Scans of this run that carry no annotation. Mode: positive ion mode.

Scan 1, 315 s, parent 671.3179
strong (>30%): 671.3246
medium (5-30%): 636.1766 374.8997 407.2191 157.9960 351.2628 332.8754 361.1901 158.9581 400.2175 361.1447 402.3863 337.1774
weak (<5%): 490.0361 577.2047 523.1880 214.0810 307.1552 398.9922 537.2746 365.1039 532.1297 595.3029 546.8332 449.2631 469.0661 575.1793 667.6786

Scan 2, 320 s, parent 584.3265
strong (>30%): 184.0725
medium (5-30%): 185.0728 104.1036 201.1559 135.0076 567.3248 374.9849 137.0991 309.1538 408.2684 371.2714 427.1275 236.0855 497.0974 147.9936 233.0801 389.2224 195.1081 399.2463 563.3473 221.1031 235.1385 247.1595 269.1343 339.1466 342.8952 414.1281 307.2287

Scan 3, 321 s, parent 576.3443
strong (>30%): 132.1025 104.1075 560.3571 561.3535 105.1111
medium (5-30%): 392.2515 316.8857 397.2256 534.3591 411.6855 399.0403 184.0683 129.0669 294.1401 178.1135 130.0795 385.9157 512.3161 200.9442 211.1504 236.9303 301.1096 316.1281 184.0778 195.1164 197.0784 398.8614 434.1773

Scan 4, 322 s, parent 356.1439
strong (>30%): 275.1209 147.0299 194.0949 156.0350 228.0579 293.0549 237.0595
medium (5-30%): 131.0006 356.1462 311.0668 309.0418 219.0529 146.0199 235.2057 275.0388 215.0213 279.0362 95.0522 183.0309 227.0251 219.0192 98.9749 331.1493 202.0997 321.0499 191.0344 131.0857 170.9963

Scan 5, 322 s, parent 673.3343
strong (>30%): 215.1774 257.1906 229.1569 229.1922 493.2697 133.1004 175.1458 131.0853 163.1486 215.1425 275.1938 119.0834 121.1006 239.1809
medium (5-30%): 129.0691 349.2370 171.1155 169.1117 147.1129 161.1294 163.0569 201.1305 129.0533 91.0556 122.1048 159.1167 137.1398 183.0766

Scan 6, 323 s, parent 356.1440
strong (>30%): 156.0363 130.9999
medium (5-30%): 158.9984 313.1516 339.1885 228.0605 275.1205 347.6545 178.0838 257.0878 147.0352 124.9982 155.0285 177.0404 201.1615 237.0557 260.0575 144.0283 276.1367 194.0948 287.9813 140.0249 341.2720 152.0202 316.0998 175.1218 114.9685 118.0250

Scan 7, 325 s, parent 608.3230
strong (>30%): 549.2576 547.2360 104.1056 425.2654 146.9800 207.9929
medium (5-30%): 551.2577 548.2415 426.2693 550.2587 427.1605 606.3182 608.3273 329.1356 121.0975 179.1104 409.2704 123.1185 201.0628 386.2950 550.3578 448.0918 520.2203 435.8625 147.9864 314.1109 203.1394 319.1820

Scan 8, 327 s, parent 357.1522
strong (>30%): 156.0358 276.1291 357.1521 228.0565
medium (5-30%): 147.0284 315.1614 293.0547 131.0010 158.9971 311.0650 191.0380 127.0389 170.9958 297.0466 267.1154 165.0408 229.0600 219.0499 195.1026 203.0178 182.0349 149.0114 201.0067 133.1009 237.0599 97.0279 261.0281 182.9948

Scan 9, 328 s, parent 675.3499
strong (>30%): 259.2040 241.1924 351.2532 161.1328 109.0996 163.0599
medium (5-30%): 133.1004 149.1322 163.1444 175.1481 260.2086 119.0882 277.2149 199.1467 495.2902 352.2574 185.1269 135.1172 147.1169 673.3484 217.1925 213.1595 145.0480 231.2106 159.1156 148.1182 149.0960 162.1321

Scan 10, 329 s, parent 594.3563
strong (>30%): 468.2590 469.2600
medium (5-30%): 104.1068 132.1010 594.3603 406.3001 289.2220
weak (<5%): 405.3182 407.2951 350.2866 135.0085 206.9437 350.1898 363.1106 183.0847 178.1065 307.1450 133.1072 232.1816 405.2766 163.1100 333.2741 325.1401 346.2532 411.0276 547.3179 105.1070 173.0185

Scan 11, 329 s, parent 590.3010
strong (>30%): 405.2986 468.2579 406.2992
medium (5-30%): 132.1033 349.2737 331.2601 387.2940 289.2163 418.2985 486.2649 260.0514 184.0719 147.1142 173.0220 347.2610 332.2678 179.1419 407.3069 503.2761 303.3100 107.0872 467.1763 119.0889 165.1405 187.1468 348.2571 261.0983 122.1026

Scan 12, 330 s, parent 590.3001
strong (>30%): 184.0730 405.3014
medium (5-30%): 468.2558 175.1461 387.2903 406.2994 306.1448 132.1035 418.2980 375.2932 173.0211 289.2160 331.2588 347.2612 349.2731 197.0588 186.0737 357.1660 135.0029 177.1528 419.3100 533.8072 291.2495 124.1142 105.0683 177.1263 407.2918 247.2064

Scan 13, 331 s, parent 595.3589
strong (>30%): 132.1019 306.1560
medium (5-30%): 176.0916 387.2208 346.1864 234.1309 104.1077 293.1510 133.1049 468.2575 307.1612 539.2595 470.2958 576.3406 495.2444 416.2241 419.2163 233.1196 388.2140 178.1113 422.1857 341.0514 347.1899 209.1309 264.1137 386.1547 428.2249 331.2692

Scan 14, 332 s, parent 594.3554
strong (>30%): 132.1015 306.1550 104.1078
medium (5-30%): 468.2597 346.1875 176.0881 387.2177 428.2255 386.2131 307.1585 405.2261 429.2346 133.1043 234.1351 406.2990 139.0141 469.2675 308.1732 419.1407 145.0475 325.1392 333.1691 333.2680 420.0213 394.2563 107.9663 453.8605 468.3385

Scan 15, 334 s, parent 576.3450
strong (>30%): 576.3534 104.1078
medium (5-30%): 184.0771 195.0471 532.2775 423.2007 279.1811 478.2839 321.1978 388.2809 132.1016 322.0972 67.0557 178.1663 209.0793 247.7576 173.0135 201.1617 509.2764 166.0769 382.8803 510.2740 129.9865 143.0841 305.9849 411.2094 397.2139 320.1571

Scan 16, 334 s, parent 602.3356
strong (>30%): 184.0714
medium (5-30%): 162.0241 203.0119 396.2348 534.9945 220.9375 229.1562 107.9685 180.0306 220.0274 328.2338 545.3088 566.3227 427.9055 299.1068 471.1295 211.1100 201.1673 256.0901 243.8947 547.2344 314.1075 357.1400 532.2224 163.1075 312.1160 363.1753 374.1647

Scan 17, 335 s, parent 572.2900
strong (>30%): 387.2906
medium (5-30%): 135.1152 388.2985 123.0811 172.1194 131.0848 295.2518 173.0243 121.1025 191.1451 274.9212 162.0976 135.0817 325.1547 108.0595 158.9943 185.1330 201.1635 115.0753 403.0700 536.8052 161.1337 163.1432 227.1873 196.0991 135.0031 221.0293 229.1862

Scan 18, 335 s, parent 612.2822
strong (>30%): 207.9989 387.2910
medium (5-30%): 120.9656 525.2258 209.9983 415.2591 507.2602 195.0999 205.1898 409.2828 147.0800 161.1337 557.2927 107.9726 133.0919 330.1946 496.2552 596.1881 127.0357 421.2870 209.0765 211.1303 307.1139 477.1878 195.0110 442.1007 306.9117 208.9988

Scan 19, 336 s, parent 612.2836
strong (>30%): 207.9969
medium (5-30%): 184.0733 388.2834 120.9658 197.0394 198.0995 192.1424 388.3201 556.7071 179.0652 210.0069 320.8839 277.1464 455.2058 390.3267 427.3416 548.1659 121.0976 200.1130 552.2777 527.0515 229.1954 342.9028 482.8079 539.2608 452.1834 589.7426 212.1581

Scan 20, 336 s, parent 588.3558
strong (>30%): 184.0734
medium (5-30%): 387.2935 133.0677 185.0759 588.3613 134.1119 179.1425 159.1215 147.0808 199.1654 149.1289 173.0266 235.1661 120.0923 104.1039 106.0477 121.0647 295.2506 312.1530 175.1508 180.1080 232.9284 233.1593 556.1625 189.1281 191.1698 293.0559 177.1291

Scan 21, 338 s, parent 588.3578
strong (>30%): 184.0719 387.2885 403.2874
medium (5-30%): 405.3026 291.1512 141.0702 123.1208 186.0816 191.1480 225.1705 209.1225 305.2160 317.2120 139.1105 329.2477 404.2748 183.1088 386.1701 388.2954 499.2032 130.0478 169.1015 185.0785 110.0233 175.1127 177.1742 430.0365 214.1571

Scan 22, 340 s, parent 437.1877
strong (>30%): 437.1939
weak (<5%): 127.0402 329.2007 260.0929 105.0704 159.1140 163.1431 233.1532 349.1889 315.9690 279.1046 133.0998 206.0630 275.2479 358.8646 381.1105 399.7923 229.0809 252.8583 196.9919 423.2007 298.1782 375.4593 228.9996 283.0818 303.1250 319.2746 267.1108

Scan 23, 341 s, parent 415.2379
strong (>30%): 119.0858 107.0847
medium (5-30%): 120.0877 283.1253 109.1005 124.9960 187.1082 135.0805 335.0144 299.1033 157.0646 171.0376 111.0401 278.9118 210.0213 230.0156 333.1447 160.9871 255.0529 158.9634 239.1288 252.1783 254.9830 130.9982 189.0159 279.0547 329.3163 339.0589

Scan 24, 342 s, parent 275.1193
strong (>30%): 131.0002 156.0355 147.0342 149.0117 158.9982 119.0842 191.0209 209.0297
medium (5-30%): 105.0712 167.0236 97.0287 124.9908 105.0235 166.0809 117.0154 125.0161 95.0892 96.0152 131.0847 227.0163 127.0379 150.0197 171.0246 219.0149 112.9916 118.0272 119.1346 120.0275

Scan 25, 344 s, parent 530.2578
strong (>30%): 285.2401 211.2048 303.2503 293.0524
medium (5-30%): 374.0837 507.7408 275.1208 349.2358 215.1746 257.1994 398.8694 181.1591 238.9994 396.4724 229.2194 507.4852 222.0777 286.2420 291.1884 455.1466 431.3001 304.2605 389.8588 516.5094 133.0837 363.1789 512.2531 204.0538

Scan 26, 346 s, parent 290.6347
strong (>30%): 184.0727 125.0000 104.1058 240.0986 198.9680 162.9461 228.9769
medium (5-30%): 192.9587 154.9431 166.0633 149.0438 136.9299 182.0334 233.0862 257.1388 224.0960 229.0748 162.0468 273.1288 158.0427 105.0683 166.9345 121.0187 218.0568 148.0372 184.0095 280.0361 224.0632

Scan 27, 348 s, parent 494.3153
strong (>30%): 184.0733 161.1317 173.1296 135.1172 91.0527 121.0984 133.1011
medium (5-30%): 97.0299 161.0982 131.0856 95.0872 405.2661 119.0864 125.0005 127.0384 159.1205 187.0156 101.0221 137.0976 175.1474 419.1898 107.0873 167.0786 185.1283 145.0999 148.1124 190.1064 231.1730

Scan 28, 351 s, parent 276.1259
strong (>30%): 131.0013 191.0272 156.0349 203.0245
medium (5-30%): 149.0123 142.9962 91.0558 190.0134 105.0195 107.0915 206.0832 233.0380 111.0780 187.1248 135.1188 184.0694 194.8861 254.9769 114.0253 170.9649 112.9906 119.0349 161.0909 227.0585 109.0237 213.1654 133.0059 134.9963

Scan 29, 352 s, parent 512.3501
strong (>30%): 104.1058 512.3533 185.0408 252.1282
medium (5-30%): 161.0960 105.0726 121.0672 163.1485 186.0484 143.0820 349.1189 261.0346 195.0335 383.1925 133.1092 467.1000 149.0587 203.0548 330.0829 339.2757 362.8991 159.1167 203.0037 151.1116 379.1790 240.1150 351.2454 364.8998

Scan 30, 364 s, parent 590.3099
strong (>30%): 184.0733 531.2484 405.3002 146.9811
medium (5-30%): 331.2586 407.2525 532.2485 385.2670 135.1118 366.8713 386.2827 260.0578 349.2784 106.0437 147.9865 123.0811 173.0188 418.3010 94.0866 166.1334 376.9418 576.1260 231.0522 285.2189 406.3049 438.7805 560.7955 330.8821

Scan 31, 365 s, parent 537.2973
strong (>30%): 537.3021
weak (<5%): 104.1063 267.2214 264.9425 277.1299 404.9380 178.1132 135.0031 267.0881 391.1726 286.9456 388.1516 492.2996 272.9449 162.9424 175.1456 285.2289 323.2090 415.0199 448.3280 535.3731 249.1504 447.1784 157.1046 158.9935 204.0539 262.9315 226.9414

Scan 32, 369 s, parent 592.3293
strong (>30%): 146.9817 533.2582 387.2881
medium (5-30%): 409.2724 534.2662 208.0005 592.3369 388.2928 184.0746 410.2755 176.9951 331.2689 486.2696 164.9946 532.3106 409.3872 107.0852 205.1555 117.0744 289.2221 328.2120 121.0647 155.0732 339.2091 552.3253 260.0549 505.1953 291.0119

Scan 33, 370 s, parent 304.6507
strong (>30%): 184.0708 181.0247 124.9989 210.9668 180.9597
medium (5-30%): 240.0981 162.9476 154.9394 169.0238 104.1179 105.1103 267.0554 214.1583 241.0945 275.1158 199.0643 98.9862 127.0424 217.0764 259.1245 147.1210 227.0132 246.9969 239.1841 251.0935 131.0893 162.1347 201.1249

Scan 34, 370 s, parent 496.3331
strong (>30%): 184.0724
medium (5-30%): 124.9995 233.0954 121.1041 289.1511 98.9803 249.0592 222.9476 248.0615 239.1288 107.0893 459.1716 221.0440 441.4731 185.0743 91.0594 231.9059 209.0706 273.0731 107.9602 387.2971 216.0952 162.0544 125.0961 337.1450 172.0384 186.0779 240.0991

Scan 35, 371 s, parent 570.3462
strong (>30%): 184.0729
medium (5-30%): 146.9806 185.0734 509.2650 289.1494 305.2058 387.2888 306.2007 125.0037 301.1685 219.0690 442.4773 568.3230 94.0750
weak (<5%): 184.1662 385.2700 207.9930 305.1708 209.1167 342.1699 435.8960 195.0332 479.2157 305.1277 307.1277 307.2238 462.8165 510.2627

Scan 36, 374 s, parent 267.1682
strong (>30%): 98.9841
medium (5-30%): 210.9741 125.0034 184.0720 136.9336 173.0684 130.0228 104.1081 144.9373 149.0147 154.9790 162.9480 172.9485 250.9504 190.9689
weak (<5%): 118.9199 231.0157 160.9290 181.9663 183.0848 96.0912 149.1264 163.0117 180.9552 216.9796 121.0231 185.0937 209.9117

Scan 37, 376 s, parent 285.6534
strong (>30%): 112.9919 184.0709 136.1199 158.9583 158.0336 192.9598 160.0819 104.1097 240.0313 162.9474 130.0569 226.0158 284.1442 233.1319 155.1451 166.0564 169.0885 260.9313 180.9583 107.0914 244.0284 241.0375 221.0499
medium (5-30%): 191.1781 133.0654 236.9797 124.9938 228.9725

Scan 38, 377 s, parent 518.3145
strong (>30%): 459.2459 104.1082
medium (5-30%): 460.2498 313.2722 433.2916 434.2972 146.9789 415.2189 461.2487 125.0070 126.0818 287.1274 417.3039 267.1236 207.1012 327.1311 457.2161 395.4822 294.9427 451.4808 379.1314 416.2383 416.9637 433.4228 106.0641 173.1128
weak (<5%): 312.2899 325.9120

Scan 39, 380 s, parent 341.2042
strong (>30%): 134.0956 131.0912 105.0702 117.0710 145.1011 133.0986
medium (5-30%): 155.0895 202.1169 150.0539 186.1273 324.2384 119.0837 158.1090 166.0821 213.1304 256.8647 262.1802 126.0976 136.1095 173.0685 201.1674 109.0964 220.1308 110.1015 194.1920 200.1131 301.2239 98.0973

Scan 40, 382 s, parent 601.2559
strong (>30%): 601.2620
medium (5-30%): 445.2745 270.9857 161.1816 208.9671 598.6151 380.0699 160.1196 185.0775 104.1057 159.1190 595.2407
weak (<5%): 341.2058 419.2387 480.2531 566.2184 309.2484 482.2527 285.1347 421.2180 427.1689 453.2759 186.0806 337.1048 480.3534 490.3717 199.1485 545.2437

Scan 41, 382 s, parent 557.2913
strong (>30%): 313.2715 239.2369
medium (5-30%): 95.0853 123.1200 289.1541 252.1151 191.0142 432.3051 290.1503 383.2074 221.2283 331.2813 505.2105 175.0139 453.2759 462.1488 109.0962 117.0929 137.1342 275.2446 350.1602 104.1057 288.9278 169.2024 435.2231 409.2585 417.2363 295.1583

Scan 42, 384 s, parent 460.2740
strong (>30%): 417.2381 176.9923 418.2407
medium (5-30%): 337.2707 195.0015 145.9979 120.9661 177.9970
weak (<5%): 399.2205 451.2109 192.9571 290.9261 266.2781 319.2593 197.9876 419.2402 452.2175 172.9534 220.0327 454.2273 157.0198 364.9762 136.1130 236.9122 159.9813 337.1416 413.1935 154.9395

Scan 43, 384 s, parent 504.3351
strong (>30%): 445.2686 104.1077
medium (5-30%): 446.2727 146.9822 124.0774 447.2800 401.2444 444.2417 241.0779 148.9857 291.0936 192.9571 105.1133 369.1964 220.0245 425.2258 239.1228 222.9745
weak (<5%): 251.1240 181.0254 182.9853 202.0604 424.2497 204.0437 402.2531 443.4116 106.0663 281.0131

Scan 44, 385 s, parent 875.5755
strong (>30%): 438.2991
medium (5-30%): 439.2993 266.2822 284.2935 438.3774 636.2684 297.2787 746.9130 142.0221 677.4812
weak (<5%): 440.0340 477.2532 782.1167 482.3535 490.8173 306.2288 226.9504 327.9384 745.3746 420.2928 439.2458 339.1214 747.2339 430.2679 504.3613 438.4813 482.2617 874.0546

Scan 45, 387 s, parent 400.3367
strong (>30%): 144.1014 400.3392 341.2755
medium (5-30%): 239.2302 357.1534 85.0233 107.0460 212.9791 95.0912 112.0889 127.1503 294.1162 179.0731 373.1656 118.9196 159.1113 185.1316 326.9296 90.9834 117.0734 145.0643 184.0743 342.2707 128.0402 257.2632 91.0556 143.0793 203.0373

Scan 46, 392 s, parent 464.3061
strong (>30%): 292.3005
medium (5-30%): 155.0089 158.9936 181.1727 151.1481 246.8814 311.3099 178.9775 310.3098 158.9635 256.0616 373.1725 258.9261 270.1150 406.3009 184.0692 311.0747 331.2624 339.0371 208.2055 333.2321 293.3057 124.1143 417.2976 272.2517 372.2465 389.1561 447.2838

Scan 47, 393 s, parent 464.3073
strong (>30%): 292.2986 310.3061
medium (5-30%): 293.3000 311.3152 108.0822 312.3076 196.2006 184.0784 192.9376 292.3442 280.0861 113.0624 151.1504 339.2823 390.2855 140.1003 283.9060 377.2196 249.1440 424.1468 132.9873 348.1928 453.1698 154.0241 300.1539 147.0293 98.9871 378.2369

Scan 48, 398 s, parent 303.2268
strong (>30%): 131.0856 117.0699 105.0710 119.0864 91.0551 157.0972 133.0996 129.0726
medium (5-30%): 175.1467 115.0537 103.0505 95.0873 183.1182 154.0797 218.1656 141.0746 159.1148 187.1492 121.0595 53.9398 123.0767 128.0666 155.0946 161.1034 93.0643 130.0797 147.1183 118.0727

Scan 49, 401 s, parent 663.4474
strong (>30%): 343.2243 344.2215
medium (5-30%): 226.9520 291.2256 341.1995 342.2064 270.3272 489.2746 195.1192 359.0679 561.3650 366.2078 178.0891 280.0693 189.1252 282.9041 478.3401 267.1658 381.1762 265.1237 399.2231 444.2536 395.2143 444.1823 308.9053 647.7948 323.1765 377.2272

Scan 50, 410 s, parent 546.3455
strong (>30%): 487.2788 104.1069 488.2807
medium (5-30%): 341.3036 461.2645 146.9800 546.3522 120.9654 443.2507 342.3069 489.2958 365.2147 173.0841
weak (<5%): 267.1367 530.2637 256.9092 285.2691 105.1111 445.3662 488.8744 288.9210 461.3619 484.2738 529.3200 341.2685 544.4307 270.3140 531.3044

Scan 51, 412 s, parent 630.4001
strong (>30%): 571.3320 447.3461 363.2141
medium (5-30%): 572.3325 573.3529 262.0869 364.2003 197.0507 446.8083 448.3340 260.9926 424.8976 146.9822 400.8716 218.9455 437.8680 150.0613 401.2503 572.2443 123.0789 494.8333 170.0735 184.0692 211.1073 515.6556 209.0996 614.7867 183.1008

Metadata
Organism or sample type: Acropora yongei
Acquired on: maXis
Method: C18 UPLC, positive ESI, maXis Q-TOF
Material: coral tissue extract
Extract: 70% methanol
Project: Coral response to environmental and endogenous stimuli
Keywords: coral, bleaching, growth, ontogeny
MassIVE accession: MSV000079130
